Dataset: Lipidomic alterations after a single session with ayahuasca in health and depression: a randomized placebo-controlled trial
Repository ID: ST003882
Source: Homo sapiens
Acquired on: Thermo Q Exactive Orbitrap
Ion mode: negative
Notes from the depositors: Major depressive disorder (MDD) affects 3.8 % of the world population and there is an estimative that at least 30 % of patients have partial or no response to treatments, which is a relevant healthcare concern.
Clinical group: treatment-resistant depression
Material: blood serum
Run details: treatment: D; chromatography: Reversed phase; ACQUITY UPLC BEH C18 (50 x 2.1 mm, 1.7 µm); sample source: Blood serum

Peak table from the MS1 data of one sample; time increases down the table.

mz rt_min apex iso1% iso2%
504.831 0.25 1.0e5 - -
286.925 0.26 1.4e5 - -
147.947 0.26 1.2e5 - -
127.897 0.26 1.0e5 - -
116.934 0.26 8.8e4 - -
125.900 0.27 2.5e5 - -
221.800 0.27 1.4e5 - -
311.296 0.27 1.2e5 - -
172.950 0.27 1.1e5 - -
200.174 0.27 1.0e5 - -
243.087 0.27 8.8e4 - -
275.971 0.29 1.2e5 - -
350.850 0.29 9.6e4 - -
413.824 0.30 1.1e5 - -
223.028 0.30 9.0e4 - -
377.003 0.30 8.8e4 - -
279.918 0.31 1.5e5 - -
125.900 0.32 2.3e5 - -
286.929 0.32 1.6e5 - -
401.218 0.32 9.7e4 - -
388.880 0.32 9.2e4 - -
503.833 0.32 8.9e4 - -
490.957 0.32 8.5e4 - -
347.878 0.33 4.7e5 - -
352.857 0.33 2.6e5 - -
142.012 0.33 9.9e4 - -
339.290 0.33 9.5e4 - -
520.844 0.35 5.0e5 - -
426.853 0.35 4.1e5 - -
450.843 0.35 1.6e5 - -
350.873 0.35 1.3e5 - -
600.819 0.35 1.3e5 - -
523.840 0.35 1.1e5 47 -
232.937 0.35 1.1e5 - -
272.895 0.35 8.7e4 - -
414.822 0.35 8.6e4 - -
178.095 0.36 1.1e5 - -
127.076 0.36 8.9e4 - -
414.871 0.37 4.9e5 - -
492.848 0.37 1.8e5 - -
415.234 0.37 9.0e4 - -
436.929 0.37 8.7e4 - -
449.846 0.38 2.4e5 - -
408.933 0.38 1.7e5 - -
112.002 0.38 1.0e5 - -
241.181 0.38 9.9e4 - -
314.873 0.38 8.5e4 - -
522.841 0.39 3.0e5 - -
502.834 0.39 2.2e5 - -
316.886 0.39 1.1e5 - -
287.114 0.39 8.7e4 - -
410.817 0.39 8.6e4 - -
394.863 0.41 1.8e5 - -
630.744 0.41 1.6e5 - -
568.828 0.41 1.3e5 - -
434.861 0.42 5.3e5 - -
628.746 0.42 3.4e5 - -
490.851 0.42 3.0e5 - -
125.900 0.42 2.3e5 - -
470.828 0.42 1.1e5 - -
415.871 0.42 1.1e5 - -
312.906 0.42 8.7e4 - -
330.956 0.43 4.4e5 - -
512.838 0.43 1.6e5 - -
276.968 0.43 9.4e4 - -
236.953 0.44 3.1e5 - -
406.936 0.44 3.0e5 31 -
358.952 0.44 2.7e5 - -
237.950 0.44 2.4e5 - -
376.944 0.44 2.2e5 - -
552.766 0.44 1.5e5 - -
550.860 0.44 1.1e5 - -
296.920 0.45 1.1e5 - -
378.941 0.45 1.0e5 - -
511.809 0.45 9.2e4 - -
610.790 0.47 1.3e5 - -
766.690 0.47 1.1e5 - -
548.863 0.47 1.1e5 - -
690.710 0.47 8.9e4 - -
315.935 0.48 1.3e5 - -
172.950 0.48 1.1e5 - -
572.805 0.49 2.3e5 - -
547.863 0.52 3.2e5 - -
688.713 0.52 1.6e5 - -
405.286 0.52 1.1e5 - -
353.949 0.52 9.0e4 - -
298.966 0.52 8.8e4 - -
451.875 0.53 2.7e5 - -
218.963 0.53 9.9e4 - -
573.805 0.53 9.8e4 - -
529.852 0.53 9.6e4 - -
435.861 0.54 1.8e5 - -
436.858 0.54 1.2e5 - -
376.892 0.54 1.1e5 - -
390.294 0.54 9.9e4 - -
188.898 0.55 2.2e5 - -
190.895 0.55 1.6e5 - -
279.918 0.55 8.7e4 - -
375.894 0.56 2.1e5 - -
433.955 0.56 1.8e5 - -
494.828 0.56 1.7e5 - -
230.935 0.56 1.4e5 - -
452.873 0.56 1.2e5 - -
141.011 0.57 9.9e4 - -
458.010 0.59 1.6e5 40 -
382.029 0.59 1.4e5 - -
307.993 0.60 4.7e5 18 -
385.970 0.60 2.2e5 - -
357.975 0.60 8.5e4 - -
278.001 0.61 5.4e5 - -
356.977 0.61 1.5e5 - -
130.992 0.63 2.5e5 - -
546.259 0.63 2.2e5 27 -
503.030 0.63 1.4e5 - -
489.248 0.63 1.3e5 - -
451.292 0.63 1.1e5 - -
530.049 0.63 1.0e5 - -
225.796 0.63 8.8e4 - -
125.900 0.64 1.7e5 - -
141.011 0.64 1.7e5 - -
452.072 0.64 1.5e5 - -
336.910 0.64 1.1e5 - -
316.926 0.64 1.1e5 - -
332.884 0.64 1.1e5 - -
255.960 0.64 1.1e5 - -
125.043 0.64 9.1e4 - -
137.028 0.65 5.0e5 - -
414.887 0.66 2.0e5 - -
115.921 0.66 1.3e5 - -
256.958 0.66 8.7e4 - -
470.669 0.68 2.1e5 - -
653.267 0.68 2.0e5 91 -
696.772 0.68 2.0e5 39 -
474.854 0.68 1.7e5 - -
239.085 0.69 3.0e5 30 -
224.062 0.69 2.3e5 27 -
523.726 0.69 2.1e5 45 -
302.010 0.69 1.8e5 - -
238.077 0.69 1.2e5 - -
143.991 0.69 1.1e5 - -
661.253 0.69 1.0e5 - -
398.031 0.69 9.8e4 - -
390.312 0.69 9.7e4 - -
209.969 0.70 3.9e5 - -
396.931 0.70 2.4e5 - -
158.975 0.70 1.7e5 - -
336.964 0.70 1.6e5 - -
654.808 0.70 1.2e5 - -
595.753 0.70 1.2e5 - -
205.989 0.70 1.1e5 - -
276.943 0.70 9.7e4 - -
299.006 0.71 3.7e5 - -
305.023 0.71 2.8e5 - -
141.053 0.71 2.8e5 - -
254.623 0.71 1.4e5 - -
200.945 0.72 4.3e5 - -
290.906 0.72 4.3e5 - -
171.981 0.72 3.0e5 - -
269.901 0.72 2.4e5 - -
519.240 0.72 2.2e5 - -
142.910 0.72 9.9e4 - -
282.971 0.74 5.4e5 18 -
209.045 0.74 3.9e5 - -
192.947 0.74 2.0e5 - -
330.861 0.74 1.7e5 - -
562.997 0.74 1.5e5 - -
251.981 0.74 1.4e5 - -
165.005 0.75 4.5e5 - -
171.832 0.75 4.3e5 - -
195.003 0.75 3.8e5 - -
254.982 0.75 2.5e5 - -
356.010 0.75 2.1e5 - -
135.895 0.75 1.9e5 - -
152.986 0.75 1.6e5 - -
168.981 0.75 1.4e5 - -
1004.476 0.75 1.3e5 - -
210.008 0.75 1.3e5 - -
341.160 0.75 1.3e5 - -
747.368 0.75 1.2e5 - -
194.956 0.75 1.1e5 - -
230.012 0.75 9.5e4 - -
136.892 0.76 5.4e5 - -
194.927 0.76 5.2e5 - -
243.087 0.76 4.8e5 - -
144.962 0.76 4.8e5 - -
318.832 0.76 3.3e5 - -
246.947 0.76 3.1e5 - -
230.997 0.76 2.5e5 - -
140.986 0.76 2.5e5 - -
313.130 0.76 2.3e5 - -
199.011 0.76 2.0e5 - -
162.839 0.76 2.0e5 - -
281.974 0.76 1.9e5 - -
146.867 0.76 1.9e5 - -
387.166 0.76 1.9e5 - -
168.914 0.76 1.9e5 - -
296.850 0.76 1.9e5 - -
204.994 0.76 1.8e5 - -
252.915 0.76 1.7e5 - -
455.138 0.76 1.7e5 - -
